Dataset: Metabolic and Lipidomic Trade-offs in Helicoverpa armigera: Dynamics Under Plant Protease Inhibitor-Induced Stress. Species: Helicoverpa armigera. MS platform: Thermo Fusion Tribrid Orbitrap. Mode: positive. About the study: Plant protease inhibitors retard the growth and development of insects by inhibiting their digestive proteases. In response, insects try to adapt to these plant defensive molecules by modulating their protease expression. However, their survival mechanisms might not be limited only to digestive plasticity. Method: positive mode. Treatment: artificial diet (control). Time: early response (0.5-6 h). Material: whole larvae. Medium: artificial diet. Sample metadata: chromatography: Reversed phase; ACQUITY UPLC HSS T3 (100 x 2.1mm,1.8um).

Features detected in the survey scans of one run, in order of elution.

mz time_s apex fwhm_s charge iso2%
721.537 302 6.9e4 24 - -
445.254 302 6.7e4 13 - -
356.909 302 5.6e4 58 - -
792.480 302 5.0e4 15 - -
634.877 302 4.5e4 49 - -
550.387 304 7.3e5 15 1 5
288.922 304 3.4e5 110 1 -
572.369 304 2.2e5 15 1 -
256.263 304 1.7e5 15 1 -
638.463 304 1.5e5 18 1 -
589.447 304 1.2e5 18 1 -
483.274 304 1.1e5 15 1 -
544.338 304 1.1e5 16 1 -
661.429 304 1.0e5 22 - -
380.316 304 9.6e4 13 - -
542.322 304 9.6e4 18 - -
424.280 304 7.6e4 11 - -
669.433 304 6.1e4 15 1 -
492.885 304 5.9e4 110 - -
695.493 304 5.8e4 26 - -
743.519 304 5.2e4 16 1 -
373.232 304 5.0e4 16 - -
776.574 304 4.7e4 170 - -
339.154 304 4.7e4 13 - -
427.320 304 3.7e4 11 - -
584.474 306 2.4e5 119 - -
613.444 306 1.1e5 18 - -
650.440 306 7.9e4 18 1 -
719.521 306 5.7e4 18 - -
653.437 306 5.2e4 18 1 -
635.427 306 5.0e4 15 - -
747.567 306 4.7e4 164 - -
326.305 308 6.5e5 13 1 -
810.529 308 3.9e5 31 1 -
631.455 308 1.8e5 29 1 -
672.526 308 1.6e5 131 1 -
348.287 308 1.2e5 15 1 -
832.511 308 8.5e4 20 1 -
643.419 308 8.3e4 16 1 -
667.417 308 8.1e4 18 1 -
484.306 308 7.3e4 13 - -
651.422 308 5.6e4 18 1 -
717.556 308 5.4e4 125 - -
423.275 308 3.9e4 119 - -
516.299 308 3.9e4 22 - -
683.411 308 3.8e4 18 - -
372.347 309 6.6e5 15 1 -
540.447 309 2.8e5 38 1 -
378.334 309 8.3e4 22 - -
394.329 309 6.6e4 16 - -
662.433 309 4.4e4 20 - -
343.222 309 4.0e4 20 - -
614.341 311 2.0e5 11 1 -
790.590 311 8.4e4 129 1 -
526.288 311 7.9e4 15 - -
562.327 311 6.8e4 11 - -
682.329 311 4.9e4 11 - -
524.348 311 4.0e4 36 - -
482.324 313 8.3e5 15 1 4
356.352 313 2.5e5 16 1 -
617.345 313 2.5e5 11 1 -
628.500 313 1.8e5 139 - -
504.307 313 1.3e5 16 1 -
563.266 313 4.0e4 15 - -
838.558 313 3.8e4 16 1 -
454.389 315 3.2e5 20 1 -
676.455 315 1.1e5 25 - -
669.360 315 4.2e4 11 - -
596.416 317 9.3e5 13 1 9
496.421 317 2.7e5 33 1 -
386.363 317 1.1e5 15 1 -
428.316 317 5.8e4 15 1 -
702.537 320 1.6e5 166 - -
472.436 320 1.3e5 16 1 -
374.363 320 1.1e5 27 1 -
585.477 320 7.2e4 117 - -
677.459 320 5.3e4 29 - -
541.367 322 3.7e5 13 1 -
411.304 322 1.3e5 11 1 -
579.323 322 7.0e4 15 1 -
340.357 322 4.7e4 16 - -
452.395 324 2.6e5 27 1 -
335.256 324 1.6e5 22 1 -
472.400 324 1.1e5 16 1 -
416.374 324 5.9e4 18 - -
556.860 324 3.9e4 96 - -
309.203 326 7.7e4 24 - -
370.404 326 5.6e4 13 - -
395.243 326 4.9e4 49 - -
508.340 326 4.9e4 22 - -
565.314 328 1.1e5 24 1 -
484.436 328 4.8e4 13 - -
419.277 329 2.1e5 11 1 -
408.368 329 1.8e5 20 1 -
391.342 329 6.8e4 20 1 -
703.541 329 6.2e4 179 - -
435.251 329 5.1e4 9 - -
376.319 331 3.8e5 18 1 -
442.389 331 1.7e5 20 1 -
455.313 331 1.2e5 11 1 -
643.293 331 7.6e4 11 1 -
681.398 331 6.6e4 9 - -
314.305 331 4.5e4 18 - -
325.274 331 4.3e4 15 - -
621.311 333 2.0e5 13 1 -
638.337 333 6.9e4 15 1 -
398.436 333 4.6e4 18 - -
683.544 335 6.9e5 11 1 9
354.337 335 4.1e5 20 1 -
336.326 335 2.5e5 18 1 -
483.224 335 2.0e5 18 1 -
450.392 335 1.7e5 11 1 -
369.240 335 1.5e5 16 1 -
551.212 335 1.1e5 16 1 -
505.206 335 7.3e4 16 1 -
629.479 335 5.1e4 22 1 -
415.237 337 2.1e5 22 1 -
745.514 337 1.4e5 9 1 -
593.479 337 8.2e4 35 - -
716.474 337 7.2e4 11 1 -
866.600 337 5.5e4 33 - -
364.342 337 5.4e4 27 - -
686.574 337 4.9e4 15 - -
331.284 338 3.0e5 16 1 -
709.559 340 2.8e5 13 1 11
771.530 340 5.7e4 9 - -
441.253 340 5.7e4 26 - -
278.893 340 5.5e4 206 - -
596.380 340 5.0e4 9 - -
468.369 340 3.8e4 16 - -
313.274 342 1.0e6 16 1 2
295.263 342 6.8e5 15 1 -
263.237 342 4.2e5 16 1 -
394.332 342 2.4e5 18 1 -
281.247 342 2.3e5 15 1 -
335.256 342 1.4e5 13 1 -
299.258 342 1.4e5 16 1 -
386.327 342 1.1e5 15 1 -
357.300 342 1.1e5 24 1 -
341.305 342 1.1e5 15 1 -
330.300 342 9.2e4 18 - -
245.226 342 6.1e4 26 - -
354.300 342 5.3e4 16 - -
808.572 342 5.0e4 26 1 -
416.314 342 5.0e4 22 - -
735.575 342 4.9e4 13 - -
560.431 344 3.7e5 9 1 -
553.329 344 2.0e5 15 1 -
559.411 344 1.6e5 15 1 -
554.442 344 1.2e5 15 1 -
716.553 344 1.2e5 133 - -
425.341 344 1.1e5 13 1 -
225.149 344 1.1e5 15 - -
546.415 344 7.6e4 9 - -
835.590 344 7.5e4 27 - -
419.331 344 7.0e4 13 - -
515.373 344 5.9e4 13 - -
369.279 344 4.4e4 13 - -
355.263 344 4.2e4 11 - -
353.341 346 5.8e4 20 - -
804.605 346 4.9e4 109 - -
445.368 346 4.4e4 13 - -
409.347 346 3.9e4 9 - -
357.279 346 3.7e4 13 - -
467.279 348 2.8e5 18 1 -
559.337 348 1.4e5 18 1 -
645.473 348 8.1e4 37 1 -
373.310 348 7.4e4 16 1 -
519.366 348 6.2e4 20 - -
319.190 349 1.6e5 20 1 -
489.261 349 1.5e5 16 1 -
834.586 349 1.5e5 33 - -
542.405 349 1.4e5 17 1 -
723.553 349 1.3e5 17 1 -
543.333 349 7.5e4 22 - -
590.450 349 6.4e4 35 - -
705.542 349 5.2e4 13 - -
550.313 349 5.0e4 22 - -
627.463 349 4.3e4 33 1 -
311.222 349 4.3e4 38 - -
507.369 349 3.9e4 40 - -
421.254 351 3.4e5 18 1 -
832.571 351 2.8e5 40 1 -
828.539 351 1.7e5 37 1 -
547.361 351 1.7e5 13 1 -
806.555 351 1.1e5 37 1 -
745.535 351 8.1e4 13 - -
629.503 351 6.8e4 126 - -
770.498 351 6.2e4 33 - -
544.338 351 5.8e4 22 - -
643.419 351 5.6e4 18 - -
794.534 351 4.9e4 15 - -
530.406 351 4.8e4 15 - -
836.590 351 4.5e4 44 - -
853.541 351 4.1e4 26 - -
629.439 353 7.0e5 33 - -
633.471 353 1.3e5 35 1 -
606.473 353 8.1e4 33 1 -
423.377 353 8.0e4 13 - -
611.429 353 6.7e4 26 - -
395.256 353 6.3e4 17 - -
835.530 353 5.2e4 31 - -
476.410 353 5.0e4 11 - -
705.492 353 3.9e4 89 - -
545.432 355 9.9e5 13 1 8
379.282 355 8.0e5 15 1 -
645.434 355 7.5e5 22 1 7
483.384 355 6.1e5 13 1 7
273.221 355 5.3e5 13 1 -
325.289 355 2.8e5 13 1 -
257.226 355 2.1e5 15 1 -
337.289 355 2.1e5 13 1 -
295.227 355 1.9e5 40 1 -
269.226 355 1.8e5 13 1 -
271.242 355 1.7e5 13 1 -
341.284 355 1.6e5 17 1 -
355.300 355 1.6e5 13 1 -
589.447 355 1.6e5 35 - -
283.242 355 1.5e5 17 1 -
393.352 355 1.5e5 13 - -
1023.764 355 1.4e5 11 1 23
365.320 355 1.1e5 13 - -
341.320 355 1.1e5 13 - -
323.273 355 1.1e5 11 - -
295.242 355 1.1e5 13 - -
301.253 355 8.9e4 15 - -
455.170 355 8.5e4 17 - -
309.258 355 8.0e4 13 - -
367.357 355 7.4e4 15 - -
311.273 355 7.4e4 13 - -
571.436 355 7.2e4 22 - -
308.295 355 7.1e4 15 - -
287.237 355 7.1e4 13 - -
396.371 355 7.0e4 11 - -
343.300 355 7.0e4 13 - -
347.316 355 6.4e4 57 - -
339.305 355 6.3e4 13 - -
285.221 355 6.2e4 13 - -
542.322 355 6.1e4 20 - -
523.157 355 6.0e4 20 - -
259.242 355 6.0e4 13 - -
489.358 355 5.8e4 26 - -
623.453 355 5.8e4 15 - -
848.566 355 5.7e4 42 - -
661.409 355 5.6e4 31 - -
417.336 355 5.4e4 18 - -
259.206 355 5.4e4 13 - -
509.240 355 5.2e4 26 - -
261.221 355 5.2e4 15 - -
243.211 355 4.9e4 13 - -
611.489 355 4.6e4 22 - -
609.474 355 4.6e4 38 - -
647.451 355 4.5e4 20 - -
315.268 355 4.2e4 9 - -
271.206 355 4.2e4 7 - -
285.258 355 4.2e4 9 - -
241.195 355 4.1e4 11 - -
850.521 355 3.9e4 29 - -
546.452 357 5.7e5 22 1 8
466.330 357 4.8e5 13 1 -
447.269 357 2.5e5 13 1 -
465.373 357 1.9e5 13 1 -
591.364 357 1.8e5 15 1 -
395.367 357 1.5e5 17 - -
255.211 357 1.4e5 13 - -
559.447 357 1.3e5 13 - -
411.362 357 1.3e5 15 1 -
423.380 357 1.3e5 13 - -
423.346 357 1.1e5 13 - -
367.300 357 1.0e5 13 - -
721.537 357 9.9e4 22 1 -
353.320 357 9.8e4 11 - -
327.305 357 9.1e4 13 - -
297.258 357 8.9e4 13 - -
281.226 357 8.7e4 11 - -
299.237 357 8.5e4 13 - -
379.336 357 8.4e4 11 - -
488.311 357 8.1e4 13 - -
349.289 357 7.8e4 13 - -
327.268 357 7.8e4 15 - -
1189.977 357 7.3e4 20 3 -
313.253 357 7.2e4 13 - -
275.237 357 6.8e4 15 - -
329.284 357 6.2e4 13 - -
560.443 357 5.8e4 11 - -
856.569 357 5.7e4 22 - -
231.211 357 5.5e4 17 - -
262.888 357 5.3e4 37 - -
267.211 357 5.2e4 15 - -
652.425 357 5.2e4 24 - -
656.498 357 5.1e4 9 - -
864.584 357 5.0e4 22 - -
1190.984 357 4.7e4 29 - -
229.195 357 4.5e4 13 - -
743.520 357 4.0e4 24 - -
458.400 357 3.8e4 11 - -
667.416 359 1.3e5 22 1 -
532.436 359 1.0e5 20 - -
607.457 359 1.0e5 40 1 -
854.553 359 7.6e4 24 - -
667.491 359 5.4e4 15 - -
601.440 359 4.5e4 7 2 -
510.294 359 4.5e4 11 - -
313.289 359 4.3e4 11 - -
544.364 360 8.2e5 15 1 7
527.337 360 5.0e5 15 1 7
630.443 360 2.9e5 33 - -
626.501 360 1.8e5 28 1 30
685.516 360 1.4e5 22 1 -
678.495 360 1.2e5 33 1 -
683.450 360 8.4e4 35 - -
1190.650 360 7.2e4 26 - -
534.416 360 7.1e4 7 - -
725.509 360 5.4e4 9 1 -
591.145 360 5.3e4 22 - -
1184.309 360 4.9e4 17 3 -
284.870 360 4.7e4 181 - -
921.490 360 4.5e4 22 - -
533.280 362 1.7e5 11 1 -
651.421 362 1.3e5 26 - -
701.511 362 1.1e5 15 1 -
277.216 362 1.1e5 51 1 -
311.185 362 9.2e4 42 - -
668.510 362 5.4e4 42 - -
625.365 362 4.6e4 11 - -
538.432 362 4.6e4 13 - -
562.483 364 7.5e5 13 1 8
339.289 364 1.0e5 20 - -
834.527 364 9.8e4 31 - -
579.427 364 5.6e4 11 2 -
368.316 364 5.2e4 13 - -
333.167 364 5.0e4 53 - -
855.557 364 4.6e4 33 - -
838.558 364 4.5e4 44 1 -
684.506 364 4.0e4 27 - -
468.345 366 1.6e5 15 - -
266.173 366 1.4e5 15 - -
362.303 366 9.8e4 16 1 -
406.293 366 8.9e4 15 - -
270.243 366 7.0e4 13 - -
656.511 366 6.7e4 33 1 -
425.286 366 6.3e4 16 - -
476.296 366 5.2e4 11 - -
250.178 366 4.8e4 15 - -
557.916 366 4.1e4 9 - -
730.490 368 2.2e5 9 1 -
431.384 368 1.8e5 16 - -
631.456 368 1.8e5 35 - -
645.414 368 4.5e4 33 - -
735.445 370 1.2e5 11 1 -
661.466 370 7.5e4 31 - -
538.387 370 7.4e4 16 - -
652.515 370 5.8e4 29 - -
535.400 370 5.3e4 13 2 -
494.405 370 5.3e4 11 - -
689.498 371 7.3e4 42 - -
386.399 373 5.6e4 11 - -
513.388 373 4.3e4 11 - -
790.560 375 1.0e5 33 1 18
450.379 375 4.9e4 14 - -
398.436 377 6.4e4 14 - -
651.495 377 4.7e4 35 - -
491.374 377 4.1e4 16 - -
688.485 379 1.5e5 27 1 -
372.347 379 1.3e5 14 1 -
411.308 379 1.0e5 16 1 -
429.405 379 3.8e4 44 - -
394.329 380 1.1e5 13 1 -
422.303 382 7.5e4 64 1 -
703.456 382 3.8e4 25 - -
412.415 382 3.8e4 14 - -
516.405 384 9.4e5 11 1 5
421.347 384 5.3e5 11 1 5
439.357 384 2.4e5 11 1 -
543.416 384 1.8e5 13 1 -
544.436 384 1.7e5 13 - -
517.367 384 9.2e4 11 1 -
310.310 384 8.2e4 14 - -
442.426 384 7.6e4 27 - -
340.394 384 5.7e4 16 - -
409.346 384 3.8e4 13 - -
537.334 386 2.1e5 13 1 -
343.284 386 1.7e5 13 1 -
409.293 388 2.8e5 16 1 -
431.384 388 2.0e5 14 1 -
518.315 388 1.5e5 14 1 -
362.303 388 1.1e5 16 1 -
266.173 388 1.0e5 14 - -
365.266 388 1.0e5 13 1 -
395.277 388 4.9e4 18 - -
430.364 390 3.0e5 14 1 -
424.283 390 2.6e5 14 - -
455.335 390 1.5e5 13 - -
453.330 390 9.8e4 13 1 -
309.203 390 5.7e4 42 - -
793.629 390 4.9e4 11 1 -
702.864 390 4.4e4 55 - -
367.282 391 6.1e4 14 - -
531.366 391 5.4e4 20 1 -
830.555 395 4.4e5 22 1 -
